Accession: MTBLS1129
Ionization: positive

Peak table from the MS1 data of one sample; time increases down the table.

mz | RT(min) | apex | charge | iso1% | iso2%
737.737 | 3.68 | 1.1e4 | - | - | -
885.082 | 3.68 | 9.7e3 | - | - | -
218.151 | 3.68 | 6.9e3 | - | - | -
737.070 | 3.68 | 6.4e3 | - | - | -
884.280 | 3.68 | 6.3e3 | - | - | -
743.729 | 3.68 | 5.6e3 | - | - | -
704.577 | 3.68 | 4.8e3 | - | - | -
218.974 | 3.68 | 4.6e3 | - | - | -
885.273 | 3.69 | 6.0e3 | - | - | -
416.352 | 3.69 | 1.3e4 | 1 | 26 | -
126.991 | 3.69 | 5.3e3 | - | - | -
255.013 | 3.69 | 4.0e3 | - | - | -
523.003 | 3.70 | 4.2e3 | 3 | 70 | -
237.002 | 3.71 | 6.3e3 | - | - | -
390.142 | 3.72 | 5.2e3 | - | - | -
257.975 | 3.72 | 4.5e3 | - | - | -
537.680 | 3.72 | 3.7e3 | - | - | -
539.330 | 3.72 | 3.6e3 | - | - | -
126.990 | 3.73 | 5.1e3 | - | - | -
255.942 | 3.74 | 1.5e4 | - | - | -
552.350 | 3.74 | 4.3e3 | 3 | 76 | -
554.006 | 3.74 | 3.8e3 | 3 | 78 | -
705.585 | 3.74 | 3.8e3 | - | - | -
337.229 | 3.74 | 1.6e4 | 1 | 23 | -
783.585 | 3.74 | 3.8e3 | - | - | -
282.903 | 3.74 | 3.7e3 | - | - | -
273.955 | 3.75 | 4.6e3 | - | - | -
278.027 | 3.75 | 3.7e3 | - | - | -
567.025 | 3.75 | 4.6e3 | 3 | 72 | -
218.977 | 3.75 | 4.5e3 | - | - | -
568.678 | 3.75 | 3.7e3 | - | - | -
786.595 | 3.76 | 5.8e3 | - | - | -
257.979 | 3.76 | 4.6e3 | - | - | -
787.608 | 3.76 | 4.1e3 | - | - | -
740.032 | 3.76 | 4.1e3 | 3 | 96 | -
272.936 | 3.76 | 8.9e3 | - | - | -
837.451 | 3.76 | 7.2e3 | - | - | -
837.662 | 3.76 | 6.3e3 | - | - | -
837.852 | 3.76 | 4.9e3 | - | - | -
115.960 | 3.76 | 4.2e3 | - | - | -
